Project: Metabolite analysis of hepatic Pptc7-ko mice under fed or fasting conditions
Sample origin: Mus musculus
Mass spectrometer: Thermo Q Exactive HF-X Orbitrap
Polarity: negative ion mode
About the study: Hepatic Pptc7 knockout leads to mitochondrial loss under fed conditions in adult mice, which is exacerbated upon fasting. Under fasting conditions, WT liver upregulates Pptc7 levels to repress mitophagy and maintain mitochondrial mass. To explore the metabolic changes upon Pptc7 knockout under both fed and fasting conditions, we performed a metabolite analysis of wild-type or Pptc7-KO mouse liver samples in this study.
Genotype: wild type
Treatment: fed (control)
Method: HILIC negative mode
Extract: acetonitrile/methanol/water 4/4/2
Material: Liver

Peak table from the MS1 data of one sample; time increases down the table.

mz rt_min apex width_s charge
321.0804 9.30 1.1e6 19 1
141.0041 9.30 1.1e6 7 1
244.0559 9.30 1.1e6 22 -
225.0614 9.30 8.9e5 14 -
359.1198 9.30 8.9e5 12 -
144.0376 9.30 8.7e5 15 -
118.9797 9.30 6.4e5 14 -
308.0990 9.31 2.5e6 4 1
248.0344 9.31 1.0e6 5 2
177.0400 9.31 6.4e5 20 -
73.0285 9.34 1.3e6 24 -
217.0827 9.34 1.2e6 3 -
79.9564 9.34 1.1e6 6 -
131.0342 9.35 4.7e6 16 1
87.0078 9.35 3.5e6 18 1
149.0448 9.35 3.0e6 15 -
95.0129 9.35 2.7e6 5 -
125.0236 9.35 2.2e6 14 -
83.0129 9.36 1.4e6 7 -
222.0617 9.36 1.3e6 14 1
241.0814 9.36 8.0e5 14 -
219.9774 9.37 9.5e5 61 -
124.0065 9.38 9.0e5 2 -
146.0452 9.39 3.1e6 4 1
360.1304 9.40 5.7e6 5 1
308.0990 9.40 2.0e6 4 -
152.9952 9.40 1.2e6 3 -
262.0698 9.40 1.2e6 5 -
338.0566 9.40 8.9e5 5 -
99.0078 9.41 1.3e6 10 -
337.0447 9.41 1.1e6 5 -
205.0650 9.42 1.1e6 3 -
114.9354 9.45 1.5e6 3 -
140.9853 9.45 6.9e5 6 -
135.0291 9.46 1.2e6 3 -
116.0246 9.49 1.6e6 24 -
114.9354 9.50 2.0e6 3 -
208.9856 9.51 3.8e6 26 -
99.0079 9.51 1.9e6 6 -
129.0186 9.51 1.7e6 9 -
132.8671 9.51 1.7e6 13 -
210.9827 9.51 1.3e6 25 -
128.0709 9.51 8.5e5 5 -
143.9907 9.55 1.9e6 34 -
145.0135 9.55 1.0e6 25 -
105.0185 9.55 6.9e5 17 -
116.9336 9.56 1.2e6 11 -
140.9852 9.56 8.5e5 3 -
146.9077 9.56 8.2e5 33 -
140.9075 9.57 1.9e6 11 -
99.0078 9.57 1.6e6 3 -
141.1234 9.57 1.5e6 9 -
230.0166 9.57 9.6e5 5 -
114.9354 9.60 2.7e6 6 -
79.9564 9.61 8.3e5 3 -
173.0562 9.62 1.4e6 5 1
111.0079 9.64 1.3e6 22 -
116.0708 9.65 1.6e6 32 -
196.0724 9.66 2.0e6 7 1
140.9853 9.66 7.9e5 3 -
408.0909 9.68 2.9e6 5 1
292.9461 9.69 2.5e6 37 -
370.8690 9.69 2.4e6 17 -
391.9087 9.69 1.7e6 18 1
254.9611 9.69 9.7e5 36 -
430.8358 9.69 8.4e5 14 1
453.1122 9.69 8.0e5 3 1
79.9564 9.70 3.2e6 2 -
111.9463 9.70 1.3e6 2 -
124.0065 9.70 1.2e6 3 -
167.9311 9.70 1.1e6 18 -
305.0451 9.70 8.0e5 4 -
140.9860 9.71 7.1e5 4 -
348.0873 9.72 1.7e6 5 1
495.1197 9.72 8.6e5 4 -
376.1188 9.72 7.0e5 5 1
120.0375 9.73 1.7e6 63 -
552.6895 9.73 7.0e5 4 2
166.0538 9.73 6.4e5 47 -
102.0551 9.74 1.1e6 3 -
129.0185 9.75 2.2e6 12 1
227.9996 9.75 6.7e5 22 -
99.0079 9.76 2.1e6 14 1
253.0314 9.76 1.3e6 28 -
228.9934 9.77 2.8e6 22 1
111.0079 9.77 1.8e6 11 -
173.0086 9.78 4.1e6 26 1
151.0176 9.78 2.9e6 4 -
290.9452 9.78 2.2e6 10 1
129.0185 9.78 2.1e6 8 -
132.8671 9.78 2.0e6 8 -
112.9872 9.78 1.6e6 20 -
537.6656 9.78 7.3e5 3 2
220.0073 9.78 6.9e5 6 -
525.6653 9.79 2.4e6 3 2
79.9565 9.79 1.3e6 2 -
207.0507 9.80 2.2e6 5 1
196.0588 9.80 8.0e5 5 -
123.9013 9.81 5.7e6 40 -
114.9354 9.81 3.8e6 17 -
